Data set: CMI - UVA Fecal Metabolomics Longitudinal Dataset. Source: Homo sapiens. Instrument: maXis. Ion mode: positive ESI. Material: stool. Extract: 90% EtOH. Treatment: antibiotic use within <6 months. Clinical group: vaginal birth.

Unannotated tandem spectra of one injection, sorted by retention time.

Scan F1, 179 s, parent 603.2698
Ion m/z,int (%)
433.1711,7.7
417.1732,4.3
416.1691,20.7
415.1662,100.0
264.0834,4.2
263.0812,40.3
246.0747,4.4
245.0706,40.0
228.0633,4.2
227.0596,43.4
209.0491,19.3
191.0383,4.1
171.0332,4.0
153.0222,10.8

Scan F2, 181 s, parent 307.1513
Ion m/z,int (%)
307.1526,100.0
305.1360,9.9
291.2000,3.3
289.1419,3.2
288.1992,2.6
262.1808,3.5
231.1383,2.5
209.1552,2.7
173.1347,2.5
153.0407,3.2
147.1194,2.4
137.0472,15.5
131.0842,2.4
99.0436,2.7

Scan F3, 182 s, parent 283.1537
Ion m/z,int (%)
283.1526,100.0
281.1722,13.4
249.1139,10.8
226.1017,11.6
225.0898,11.9
211.0787,11.1
198.0681,11.1
197.0589,17.1
155.0850,11.4
151.1144,13.6
125.0947,11.7
107.0477,13.9
99.0802,12.2
79.0542,11.6

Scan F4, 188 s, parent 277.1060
Ion m/z,int (%)
277.1074,100.0
260.2015,3.8
259.0870,4.9
241.1799,3.8
235.0910,3.6
179.0701,3.3
177.1225,3.3
142.0818,3.0
137.0482,4.4
123.0503,3.1
117.0016,2.9
105.0376,3.1
87.0432,4.4
84.0895,3.2

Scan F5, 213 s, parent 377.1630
Ion m/z,int (%)
313.0984,2.7
295.0854,3.1
259.1046,5.4
258.1026,100.0
215.0236,8.2
206.0889,5.0
197.0839,10.3
197.0131,9.0
179.0026,9.3
160.9923,9.0
105.0334,3.7

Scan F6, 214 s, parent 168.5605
Ion m/z,int (%)
166.0555,13.0
165.0457,5.0
157.0538,16.5
151.0229,6.4
145.0730,5.5
144.0049,6.8
133.0173,9.6
131.0005,11.8
112.9898,7.7
108.0880,10.3
106.0380,6.0
105.0331,100.0
94.0733,5.2
77.0391,10.8

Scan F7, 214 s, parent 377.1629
Ion m/z,int (%)
375.2538,3.2
313.1016,5.8
295.0886,6.1
277.0737,3.3
259.1063,7.6
258.1024,100.0
215.0242,11.7
197.0862,11.0
197.0150,9.9
180.0055,3.7
179.0019,6.8
160.9939,12.8
149.0625,4.5
105.0332,8.2

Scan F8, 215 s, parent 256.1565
Ion m/z,int (%)
245.1060,15.5
240.1345,6.1
239.1302,6.0
237.1482,7.7
237.1026,10.2
236.0987,21.9
164.1046,5.4
164.0784,21.3
163.1142,7.0
163.0766,100.0
123.0429,5.7
117.0903,23.7
105.0331,57.4
99.0815,7.2

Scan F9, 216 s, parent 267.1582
Ion m/z,int (%)
267.1587,100.0
255.0949,8.4
249.1509,8.8
227.1369,7.3
209.1195,8.0
198.0806,10.3
195.7660,7.8
191.1018,13.6
178.1244,9.2
147.0808,10.7
121.1011,9.9
100.9978,9.6
98.9745,8.4
95.0879,17.2

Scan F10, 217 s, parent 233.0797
Ion m/z,int (%)
233.0816,100.0
227.0615,8.9
211.1196,5.0
209.0664,5.3
200.1101,4.2
198.0188,4.4
191.1446,4.7
174.1240,4.4
142.0772,6.2
140.1441,4.2
135.1211,5.8
105.0359,7.1
100.0802,5.4
93.0686,4.4

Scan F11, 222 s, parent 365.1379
Ion m/z,int (%)
365.1411,100.0
363.2063,6.6
346.2438,7.2
217.9860,6.4
207.1690,7.6
172.1116,7.5
163.0460,6.7
153.0921,8.3
149.0591,11.0
148.1207,7.5
127.0796,6.6
123.0796,7.5
83.0846,7.3
79.0540,10.9

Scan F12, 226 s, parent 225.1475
Ion m/z,int (%)
215.0245,52.0
209.0340,62.0
208.0333,80.0
194.1096,100.0
191.0569,70.0
189.1349,52.0
173.1317,64.0
167.9996,52.0
155.1080,68.0
154.0598,52.0
151.0228,66.0
149.0543,64.0
107.0854,78.0
81.0718,75.0

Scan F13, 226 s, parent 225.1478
Ion m/z,int (%)
225.1488,100.0
219.0163,7.3
210.0107,9.3
208.0342,15.0
206.1516,13.3
203.1123,14.1
201.0950,9.9
182.0980,14.2
143.1037,12.8
138.0532,9.4
135.0819,7.6
121.1042,6.8
105.0348,27.8
91.0538,8.5

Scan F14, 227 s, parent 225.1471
Ion m/z,int (%)
225.1483,100.0
210.0081,10.3
209.1536,9.2
207.1389,16.8
206.1186,10.8
179.0014,10.7
171.1188,11.0
149.0612,9.0
135.0796,20.9
125.0971,16.2
123.0809,11.2
113.0981,10.7
107.0883,10.7
105.0372,12.6

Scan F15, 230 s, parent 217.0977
Ion m/z,int (%)
217.0996,100.0
195.1003,9.0
195.0784,9.9
195.0022,12.6
193.0080,8.7
173.0535,9.0
172.0733,13.8
167.0475,10.7
130.0667,9.4
120.9322,9.0
117.0691,9.4
107.0897,11.1
107.0501,9.9
105.0329,16.2

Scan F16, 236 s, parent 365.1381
Ion m/z,int (%)
365.1396,100.0
343.0850,10.4
332.1876,9.7
321.1762,7.5
319.0331,7.5
259.1929,11.0
237.0982,10.2
233.1411,10.2
217.0968,8.9
194.0721,7.6
155.0887,8.1
123.0838,11.2
105.0679,11.0
95.0863,9.9

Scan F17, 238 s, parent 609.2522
Ion m/z,int (%)
609.2518,100.0
607.3539,7.6
607.2990,6.6
549.2435,17.1
337.1016,9.1
277.1559,6.9
239.1321,6.2
193.1002,7.6
189.0442,6.1
157.1006,7.8
143.0831,6.6
129.0720,8.6
117.0699,14.0
109.1051,6.3

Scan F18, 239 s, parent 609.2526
Ion m/z,int (%)
609.2499,100.0
607.3237,15.0
569.3200,8.1
293.1709,7.9
247.0849,8.6
237.1507,10.4
227.1416,15.6
196.1121,8.1
143.0917,9.7
129.0715,9.7
99.0795,9.6
93.0700,10.7
83.0838,10.5
79.0541,10.1

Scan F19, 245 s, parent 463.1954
Ion m/z,int (%)
463.1957,100.0
461.2932,13.0
461.2531,6.8
386.2384,4.4
307.1508,4.4
241.1294,4.9
189.1667,5.3
163.0471,4.6
141.0689,6.4
137.1043,4.6
131.0945,4.5
123.0477,14.3
99.0448,7.1
91.0510,7.0

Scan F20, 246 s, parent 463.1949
Ion m/z,int (%)
463.1953,100.0
461.2888,7.5
461.2398,11.7
428.3108,5.6
335.1701,6.9
261.1107,10.5
243.0847,6.3
235.1001,6.7
225.1164,5.6
175.1161,5.9
155.0861,5.7
145.0179,5.6
121.0683,5.6
81.0734,6.9

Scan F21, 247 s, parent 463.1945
Ion m/z,int (%)
463.1957,100.0
461.2936,10.9
461.2646,6.9
461.2321,8.2
321.1351,7.8
300.1461,7.2
299.1691,7.3
269.1032,7.2
244.1699,5.4
233.0805,7.4
124.0330,6.5
123.0446,5.6
95.0849,5.3
91.0539,10.0

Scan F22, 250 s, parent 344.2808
Ion m/z,int (%)
344.2827,100.0
325.2585,5.3
285.2120,8.8
263.0787,5.3
225.0294,4.1
193.0385,4.0
184.1819,6.2
184.1023,4.5
164.0801,9.0
163.0766,80.0
105.0343,49.0
102.0643,4.2
95.0863,6.6
85.0279,68.6

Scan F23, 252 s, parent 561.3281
Ion m/z,int (%)
561.3357,59.0
559.3340,66.6
559.2688,41.7
543.3203,100.0
525.3093,55.9
373.2255,44.1
293.2159,35.8
259.1725,37.4
227.1367,30.3
213.1071,29.1
141.0904,31.5
111.0784,28.7
97.1021,52.3
83.0868,46.5

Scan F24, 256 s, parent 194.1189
Ion m/z,int (%)
194.1201,100.0
183.0951,6.6
181.0807,6.2
179.0982,20.9
178.0890,9.0
176.0854,6.3
166.0863,18.4
151.0888,6.8
151.0653,10.2
150.0556,16.0
134.0640,15.8
107.0721,9.0
91.0571,7.2
82.9892,25.8

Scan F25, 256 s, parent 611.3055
Ion m/z,int (%)
611.3095,100.0
609.3348,4.3
595.3539,4.6
423.1986,4.5
359.1467,4.0
313.1899,3.8
227.1263,11.2
211.0952,5.4
209.1212,4.6
189.1118,5.0
171.1018,5.8
151.0752,4.6
125.0973,8.5
111.0793,6.9

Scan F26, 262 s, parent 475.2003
Ion m/z,int (%)
473.2748,19.1
443.2642,17.5
415.1929,42.6
262.1075,17.9
261.1128,16.8
233.0841,14.8
231.1852,17.9
217.1000,17.5
193.0853,33.7
163.0771,83.0
149.0607,100.0
149.0247,39.3
109.1036,17.3
105.0327,51.4

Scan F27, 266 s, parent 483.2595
Ion m/z,int (%)
483.2622,100.0
403.1798,26.0
241.1316,17.8
195.1107,19.6
167.1041,27.1
141.0568,27.4
135.1185,27.4
125.0984,30.2
122.0662,24.2
119.0844,24.6
109.1013,24.9
92.1028,23.5
85.0611,17.8
81.0686,29.5

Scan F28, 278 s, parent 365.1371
Ion m/z,int (%)
365.1346,100.0
363.2222,13.0
349.1133,9.8
291.2018,8.8
279.1606,8.8
253.1479,8.0
215.0029,9.0
195.1290,8.2
165.0892,8.8
162.1333,8.0
155.0383,8.6
108.0406,8.4
91.0523,8.2
83.0509,13.5

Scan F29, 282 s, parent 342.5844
Ion m/z,int (%)
285.0272,5.2
284.0294,7.5
283.0280,36.5
265.0157,12.4
239.0021,6.3
212.9839,6.4
150.9839,4.7
150.0642,4.8
149.0604,56.7
132.9735,4.1
106.0368,3.7
105.0339,100.0
95.0502,5.2
77.0380,6.8

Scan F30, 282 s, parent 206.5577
Ion m/z,int (%)
197.0125,25.8
180.0090,6.7
179.0009,33.2
164.9591,4.7
160.9896,32.8
150.1294,9.7
147.9842,7.2
130.0775,6.4
122.0603,4.9
109.0994,4.5
106.0363,9.6
105.0340,100.0
99.0395,4.3
77.0360,11.0

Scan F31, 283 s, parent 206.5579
Ion m/z,int (%)
197.0093,5.8
179.0019,12.2
160.9926,17.8
151.9866,5.0
150.1287,15.2
122.0324,4.6
115.0536,4.3
107.0393,4.2
106.1299,4.7
106.0363,13.8
105.0331,100.0
95.0358,4.1
81.0328,10.8
77.0368,23.3

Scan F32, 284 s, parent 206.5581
Ion m/z,int (%)
197.0193,18.0
194.0876,3.3
188.1356,3.3
179.0040,4.6
173.1016,6.1
165.9934,4.8
160.9919,5.9
149.0959,3.4
141.0217,3.3
119.0601,3.7
106.0422,5.8
105.0337,100.0
95.0490,3.5
77.0381,13.6

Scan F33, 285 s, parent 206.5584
Ion m/z,int (%)
197.0117,8.0
195.0432,6.0
179.0009,19.5
160.9935,4.2
149.0965,2.4
117.0022,7.8
106.0379,10.7
105.0338,100.0
100.9717,2.7
95.0853,2.3
95.0493,3.5
94.0656,4.4
79.0449,2.2
77.0386,3.6

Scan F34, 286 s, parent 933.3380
Ion m/z,int (%)
621.2191,10.5
620.2319,34.1
619.2270,100.0
469.0472,46.3
451.0419,19.7
389.0899,10.6
371.0893,9.9
337.1088,11.0
267.0522,10.1
215.0243,10.5
197.0137,12.1
179.0029,13.3
160.9904,32.6
149.0614,17.9

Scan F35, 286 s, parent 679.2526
Ion m/z,int (%)
621.2248,6.9
620.2336,6.8
619.2277,22.0
451.0401,4.8
371.0794,7.6
366.1374,22.8
365.1358,100.0
338.1038,10.7
337.1081,63.0
245.1387,4.2
184.0724,5.9
179.0027,8.7
160.9972,4.6
149.0592,4.9

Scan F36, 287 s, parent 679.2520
Ion m/z,int (%)
677.3765,6.2
660.4637,4.9
619.2216,16.0
366.1435,13.8
365.2277,6.6
365.1363,100.0
337.1048,84.4
249.1469,5.5
243.0987,5.1
197.0175,5.9
189.0005,5.5
163.0761,6.1
160.9936,4.9
123.1192,5.9

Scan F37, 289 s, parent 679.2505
Ion m/z,int (%)
619.2294,10.9
366.1389,15.3
365.1977,6.6
365.1375,100.0
365.0947,6.0
355.2848,6.8
338.1074,14.4
337.1057,65.3
263.2423,21.1
245.2298,14.4
215.0281,6.5
149.0610,6.4
133.1035,6.8
105.0336,6.7

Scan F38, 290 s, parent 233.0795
Ion m/z,int (%)
233.0820,100.0
223.0947,10.2
217.1924,9.1
211.0605,7.8
195.0507,9.4
179.0069,11.3
177.1241,10.2
176.0712,11.3
163.0279,12.1
128.9543,12.9
105.0697,8.9
99.0393,9.9
95.0125,8.6
81.0704,8.9

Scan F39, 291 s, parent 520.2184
Ion m/z,int (%)
518.3244,3.7
517.3108,3.6
337.1254,3.5
294.1070,5.0
293.1001,13.6
193.0885,14.3
184.0750,22.7
155.1115,4.2
150.0635,11.2
149.0609,100.0
105.0333,27.1
99.0451,6.3
86.0961,3.0
77.0382,3.1

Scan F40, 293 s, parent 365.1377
Ion m/z,int (%)
365.1424,100.0
363.2124,11.3
363.1722,8.5
325.6749,7.0
277.0935,12.4
276.1911,7.5
243.1098,7.7
209.1192,7.2
203.7693,7.2
180.8556,6.0
155.1123,7.7
149.1004,7.3
137.0972,8.5
79.0542,6.4

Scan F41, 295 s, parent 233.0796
Ion m/z,int (%)
233.0772,100.0
223.0850,7.9
209.0500,6.9
187.0059,7.5
167.1003,8.5
160.9956,8.7
112.0293,9.1
105.0333,10.8
103.0297,10.6
102.0258,45.3
101.0234,91.1
100.9991,6.9
95.0840,10.2
90.9028,7.3

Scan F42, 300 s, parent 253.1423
Ion m/z,int (%)
253.1418,100.0
249.0711,9.3
219.2083,8.5
217.2009,6.8
195.1396,4.9
185.1586,4.9
177.1615,7.7
163.0774,7.0
135.1151,7.8
123.1148,6.6
109.1021,5.2
97.1019,11.2
97.0650,9.2
83.0848,7.0

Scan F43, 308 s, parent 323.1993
Ion m/z,int (%)
323.2023,4.2
307.2664,4.4
301.1828,2.5
267.1357,15.2
211.0752,23.7
193.0650,3.5
167.1107,2.5
155.0128,15.9
138.0013,4.2
137.0008,100.0
109.0044,9.7
105.0706,2.7
105.0367,3.5
98.9828,4.4

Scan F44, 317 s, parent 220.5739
Ion m/z,int (%)
217.1363,9.4
215.0242,50.0
203.1885,9.4
197.0136,28.6
179.0040,11.8
173.0985,12.8
164.0653,10.8
160.9929,29.8
150.9821,9.4
147.9803,10.8
105.0323,100.0
81.0724,13.3
81.0326,11.3
77.0383,22.9

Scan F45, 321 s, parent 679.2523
Ion m/z,int (%)
677.4025,4.1
676.9052,6.0
676.4067,7.2
471.3427,2.2
366.1416,18.0
365.1376,100.0
338.1117,8.5
337.2010,5.3
337.1059,64.3
319.1976,3.3
171.1042,2.1
163.0787,2.1
149.0613,2.5

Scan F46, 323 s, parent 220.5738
Ion m/z,int (%)
215.0236,15.0
212.9770,5.1
209.0667,6.6
197.0144,31.0
179.0060,16.9
170.9952,4.2
165.0266,6.6
161.0968,6.5
160.9950,9.0
153.9901,7.2
149.0234,3.6
106.0378,13.6
105.0332,100.0
77.0379,25.3

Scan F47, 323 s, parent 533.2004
Ion m/z,int (%)
521.1492,4.7
504.1449,3.1
503.1393,15.5
363.1320,12.2
362.1291,100.0
301.1097,14.7
215.0237,8.5
197.0139,8.3
179.0021,8.8
163.0766,27.4
160.9913,10.5
106.0374,3.1
105.0336,49.8
77.0379,3.8

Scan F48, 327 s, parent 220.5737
Ion m/z,int (%)
216.0336,6.5
215.0250,24.0
197.0129,22.3
180.0040,5.6
179.0028,16.7
163.0777,28.7
160.9927,14.6
147.9902,3.8
135.9758,3.8
132.9731,6.8
105.0340,100.0
104.9852,3.9
95.0500,5.4
77.0395,10.9

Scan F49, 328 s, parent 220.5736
Ion m/z,int (%)
215.0214,19.1
212.9780,5.7
209.0579,5.2
209.0260,7.7
197.0137,16.6
179.0023,21.5
163.0775,37.3
161.9968,4.7
160.9908,8.7
106.0408,6.2
105.0337,100.0
105.0119,4.7
81.0345,6.1
77.0394,12.7

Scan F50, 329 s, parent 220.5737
Ion m/z,int (%)
215.0254,18.6
197.0134,18.3
194.9837,2.7
179.0031,6.7
170.9930,2.7
163.9592,2.1
163.0772,19.5
160.9937,4.9
116.9989,3.2
112.9873,2.8
106.0369,9.8
105.0339,100.0
95.0516,2.1
77.0372,11.5

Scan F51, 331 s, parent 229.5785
Ion m/z,int (%)
218.0614,5.6
215.0260,21.3
209.0707,12.5
200.0598,5.4
197.0133,52.2
195.0278,5.5
179.0007,15.9
167.0918,5.0
161.9984,5.3
160.9908,25.4
157.0896,6.0
117.0031,7.9
105.0342,100.0
77.0395,6.0

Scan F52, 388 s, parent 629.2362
Ion m/z,int (%)
629.2359,100.0
627.3935,2.4
627.3121,1.9
409.1316,3.1
337.1051,3.2
325.2084,3.4
262.1130,2.0
261.1110,14.0
201.0900,1.9
173.0969,1.9
134.0886,2.3
133.0835,3.1
89.0606,3.7
85.0996,2.5

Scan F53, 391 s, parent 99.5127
Ion m/z,int (%)
98.0078,18.0
97.0092,100.0
96.0105,15.7
94.0284,16.9
90.9465,13.7
89.0008,14.5
88.0000,21.2
87.0045,45.5
86.0824,10.2
83.9966,19.2
82.9875,18.4
79.9960,16.1
78.9989,9.0

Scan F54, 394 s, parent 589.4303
Ion m/z,int (%)
589.4300,100.0
587.3790,3.3
547.2623,2.1
441.7685,2.1
404.2711,3.1
395.2502,2.0
308.1498,2.3
291.2330,2.1
290.1834,1.9
279.2024,2.0
171.1147,2.5
153.1206,1.9
147.0858,2.6
125.0562,2.3

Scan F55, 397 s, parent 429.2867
Ion m/z,int (%)
427.3431,83.8
427.2917,6.1
299.1458,22.4
281.1334,9.8
243.0825,9.4
226.0804,13.5
225.0775,100.0
209.1284,5.8
197.0844,19.5
173.0975,6.4
151.0757,34.2
150.8515,5.8
125.0971,15.1
79.0552,10.0

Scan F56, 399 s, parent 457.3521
Ion m/z,int (%)
457.3551,100.0
439.3558,5.8
326.2870,7.3
245.2301,6.4
215.1866,4.5
205.1981,5.9
175.1512,5.1
173.1020,4.5
167.1155,5.0
160.1239,4.9
149.1364,6.6
133.1024,4.7
121.1018,5.8
111.0812,7.2

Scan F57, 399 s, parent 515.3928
Ion m/z,int (%)
515.3929,100.0
513.3541,5.7
499.3803,5.3
470.2278,4.9
353.2314,5.9
327.2944,4.5
312.1436,5.5
257.1483,4.8
215.0553,5.3
159.1173,4.9
145.1033,5.2
123.0812,5.9
113.0657,4.7
95.0854,4.4

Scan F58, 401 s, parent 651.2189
Ion m/z,int (%)
649.4180,7.8
648.4673,13.7
648.4313,10.2
647.4752,7.2
647.4026,5.8
451.2334,5.6
417.3195,6.2
411.3676,7.4
393.2637,5.4
338.1065,24.4
337.1056,100.0
309.1319,5.9
205.0983,5.4
183.0683,7.0

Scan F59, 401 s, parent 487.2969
Ion m/z,int (%)
484.3479,9.5
432.2394,12.9
431.2349,73.9
376.1776,15.2
375.1739,100.0
319.1078,15.4
297.2531,9.8
264.0508,14.8
263.0479,87.0
245.1414,25.9
227.0655,9.3
183.0790,21.1
165.0724,11.6
125.0958,10.9

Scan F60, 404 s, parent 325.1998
Ion m/z,int (%)
325.2001,100.0
323.1663,7.8
313.7586,7.3
277.2157,6.5
269.1343,6.9
195.0300,6.7
182.8667,6.9
181.9697,8.0
165.9144,9.5
139.1100,7.6
133.1006,12.3
88.0781,7.1
81.0694,10.2
79.0548,6.0

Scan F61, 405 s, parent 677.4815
Ion m/z,int (%)
677.4821,100.0
675.4758,4.1
419.3135,2.6
366.1374,4.3
365.1293,14.6
337.1076,20.9
293.1762,2.7
191.1743,2.6
191.1489,2.9
165.1480,2.4
151.0773,4.3
123.0828,2.7
122.1059,2.5
95.0884,3.0

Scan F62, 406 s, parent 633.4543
Ion m/z,int (%)
633.4575,100.0
631.4248,11.3
629.4442,2.3
494.3571,2.5
407.3292,2.5
337.1066,3.7
325.1985,2.9
304.3022,2.4
168.9616,2.5
159.0830,3.3
145.1001,2.6
133.0868,3.0
122.1040,2.3
109.0956,2.4

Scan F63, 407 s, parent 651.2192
Ion m/z,int (%)
649.4695,9.5
649.4167,17.9
648.4362,10.3
441.3283,7.0
384.2231,6.9
338.1132,26.6
338.0705,7.5
337.1633,9.3
337.1072,100.0
307.2666,22.6
228.0239,6.9
210.0468,7.5
197.1369,7.0
177.1125,9.8

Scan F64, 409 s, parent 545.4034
Ion m/z,int (%)
545.4047,100.0
488.3064,8.4
487.2961,8.3
432.2437,8.1
431.2417,15.4
375.1797,12.8
338.1117,4.1
337.1078,4.6
307.2648,5.1
263.0502,19.0
121.1025,3.6
101.0665,4.0
90.0625,3.9
89.0572,3.9

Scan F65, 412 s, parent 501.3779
Ion m/z,int (%)
501.3809,100.0
499.3221,5.8
339.1795,6.7
319.1125,8.4
258.2014,5.7
257.2421,11.3
186.1245,5.5
176.0873,5.8
168.0356,6.5
167.1090,5.5
147.1211,5.8
107.0860,9.9
95.0846,5.5
83.0483,6.0

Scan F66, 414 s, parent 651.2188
Ion m/z,int (%)
649.4401,5.3
649.3944,6.0
623.2283,5.1
491.3347,5.3
462.9107,5.7
381.2444,5.1
338.1106,20.7
337.1584,5.1
337.1073,100.0
337.0616,6.0
221.1135,5.2
173.0533,5.7
159.1170,5.7
99.0786,5.1

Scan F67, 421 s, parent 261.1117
Ion m/z,int (%)
261.1094,100.0
255.9152,4.2
221.1418,5.7
217.0181,7.7
215.8890,9.7
202.1675,12.2
191.1467,13.2
170.9922,9.7
156.0956,3.7
121.9588,6.7

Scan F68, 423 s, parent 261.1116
Ion m/z,int (%)
261.1105,100.0
255.9068,10.2
238.8767,9.3
237.1449,15.8
236.8983,7.1
228.8995,11.5
217.9027,7.4
215.8848,18.9
213.8813,10.5
203.8661,11.8
196.9986,5.6
194.0137,11.1
149.9887,10.8
85.0984,8.7

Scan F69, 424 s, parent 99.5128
Ion m/z,int (%)
98.0070,27.2
97.0102,100.0
96.9850,8.4
93.0040,11.5
89.0010,21.5
88.0053,60.6
85.9444,7.7
79.0024,6.6

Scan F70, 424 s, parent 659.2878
Ion m/z,int (%)
659.2902,100.0
616.3494,5.0
565.3715,5.0
471.3210,6.1
453.3623,5.5
404.9041,5.2
388.2684,5.9
289.2174,4.5
230.0135,5.9
219.2031,5.1
203.1483,5.0
148.1192,5.1
147.1210,6.1
125.1006,8.7

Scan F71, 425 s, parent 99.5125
Ion m/z,int (%)
98.0032,8.1
97.1022,6.8
97.0088,100.0
96.0133,8.1
88.1232,6.8
88.0332,3.0
88.0037,63.6
78.9997,8.1
76.9290,13.3

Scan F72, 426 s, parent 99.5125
Ion m/z,int (%)
98.0071,6.1
97.0096,100.0
93.0572,4.5
88.0044,20.4
83.9994,7.8
83.0839,7.0
77.9394,4.7
75.9340,6.5

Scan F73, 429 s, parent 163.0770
Ion m/z,int (%)
163.0762,95.6
157.9814,13.2
135.9729,23.4
134.0785,24.9
126.9682,13.7
121.0238,20.5
118.9692,14.6
117.9586,19.5
105.1040,5.4
105.0333,100.0
99.9683,6.3

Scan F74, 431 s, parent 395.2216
Ion m/z,int (%)
369.1931,40.7
367.1976,100.0
350.1919,21.2
349.1925,71.7
331.1786,65.7
313.1604,23.7
209.0860,18.3
189.0053,18.2
176.9892,28.3
174.9911,46.7
170.9958,21.8
169.0310,21.8
140.9877,22.5
116.9739,28.2

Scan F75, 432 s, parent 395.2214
Ion m/z,int (%)
367.2008,99.1
351.1838,29.8
349.1913,100.0
333.1718,31.1
331.1861,82.5
313.1707,52.0
195.0700,24.3
176.9871,39.1
176.0000,26.1
174.9931,48.9
156.9798,33.2
142.9986,33.5
130.9993,42.2
116.9725,34.2

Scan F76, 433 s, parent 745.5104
Ion m/z,int (%)
745.5056,100.0
742.4491,15.8
741.4135,5.9
509.3524,5.2
505.3847,3.9
353.8912,4.7
330.9462,4.4
316.1710,4.6
309.2846,8.6
251.1231,5.1
249.1448,4.0
189.1537,4.4
189.0078,4.2
169.1004,4.8

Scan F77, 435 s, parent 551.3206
Ion m/z,int (%)
551.3193,100.0
371.0961,9.9
355.0704,15.2
300.0670,4.1
299.0616,4.1
251.1349,6.7
225.0498,11.0
223.0665,8.8
207.0343,5.5
175.1509,4.3
159.1227,6.1
152.9839,4.1
145.1029,4.3
115.9645,4.6

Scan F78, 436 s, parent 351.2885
Ion m/z,int (%)
351.2905,100.0
349.1946,23.7
338.2665,9.4
331.3024,19.4
313.2823,25.2
248.2606,11.5
243.0035,10.8
221.1175,10.4
173.1517,12.2
171.0120,11.2
167.0753,15.5
132.9611,12.6
95.0840,13.3
93.0725,11.5

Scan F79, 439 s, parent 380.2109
Ion m/z,int (%)
358.1934,37.7
357.1938,83.6
339.1858,91.9
337.1682,36.2
241.0773,37.7
189.0074,100.0
185.0127,60.8
174.9897,71.5
170.9952,44.5
157.0171,49.1
152.9968,42.8
142.9985,47.9
140.9870,48.9
131.0007,45.1

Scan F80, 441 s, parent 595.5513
Ion m/z,int (%)
595.5538,100.0
593.3904,9.7
421.3621,9.0
369.2159,10.1
330.0854,8.5
330.0541,9.9
313.2728,9.4
310.3069,9.2
301.0528,8.5
299.2666,14.4
237.1044,9.0
211.0965,9.9
203.0238,9.4
195.1037,8.9

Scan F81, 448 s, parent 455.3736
Ion m/z,int (%)
455.3750,100.0
453.3386,17.0
453.3098,18.6
453.2179,18.2
424.7112,19.0
315.1559,20.6
281.2336,22.9
269.0656,17.8
239.2382,19.4
143.1100,47.4
125.0966,30.0
124.0479,17.8
108.0866,18.6
97.1008,42.7

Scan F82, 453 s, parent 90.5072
Ion m/z,int (%)
89.0048,10.6
88.0043,100.0
79.4010,14.3
78.8050,18.6

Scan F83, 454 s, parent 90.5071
Ion m/z,int (%)
79.0002,100.0
76.5129,39.7

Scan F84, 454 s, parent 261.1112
Ion m/z,int (%)
261.1104,100.0
255.9036,10.4
254.9103,13.7
233.9013,11.6
228.8968,18.7
215.8953,17.4
194.8720,11.2
194.0119,16.6
162.9551,15.4
148.9553,10.8
143.0128,10.8
139.9845,12.9
117.9606,12.5
109.1026,17.4

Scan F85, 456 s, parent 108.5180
Ion m/z,int (%)
106.0173,100.0
105.9971,29.9
98.0144,40.9
97.0088,88.3
96.0086,42.8
88.0055,31.2
87.0068,31.8
80.0479,23.4

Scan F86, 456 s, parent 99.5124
Ion m/z,int (%)
98.0077,44.7
97.0096,100.0
93.9561,6.5
92.9422,6.7
89.0019,9.7
88.0042,29.0
87.0043,7.7
86.9421,9.1
84.0018,9.9
78.9979,27.7

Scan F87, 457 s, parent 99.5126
Ion m/z,int (%)
98.0042,13.9
97.0105,100.0
91.0104,8.4
89.0005,20.1
88.0039,68.9
83.0853,8.0
80.9733,5.7
79.9897,8.9
78.9982,33.3

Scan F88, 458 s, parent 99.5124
Ion m/z,int (%)
98.0076,19.1
97.1241,2.2
97.0095,100.0
89.0027,4.6
88.0055,34.6
84.9932,5.7
83.9972,6.0
78.9984,7.2

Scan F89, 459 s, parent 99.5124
Ion m/z,int (%)
98.0064,8.8
97.0096,100.0
89.0026,16.3
88.0054,59.3
83.9999,6.7
78.9991,10.6

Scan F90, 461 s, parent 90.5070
Ion m/z,int (%)
88.5072,35.8
88.0041,100.0

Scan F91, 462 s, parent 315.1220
Ion m/z,int (%)
230.9548,4.3
197.0846,4.7
175.9864,4.9
175.1488,4.9
167.1412,4.9
161.0999,6.1
150.0591,12.0
149.0619,100.0
106.0353,5.1
105.0329,25.7
96.0173,4.3
78.9855,4.4
77.0037,4.7
75.0280,9.1
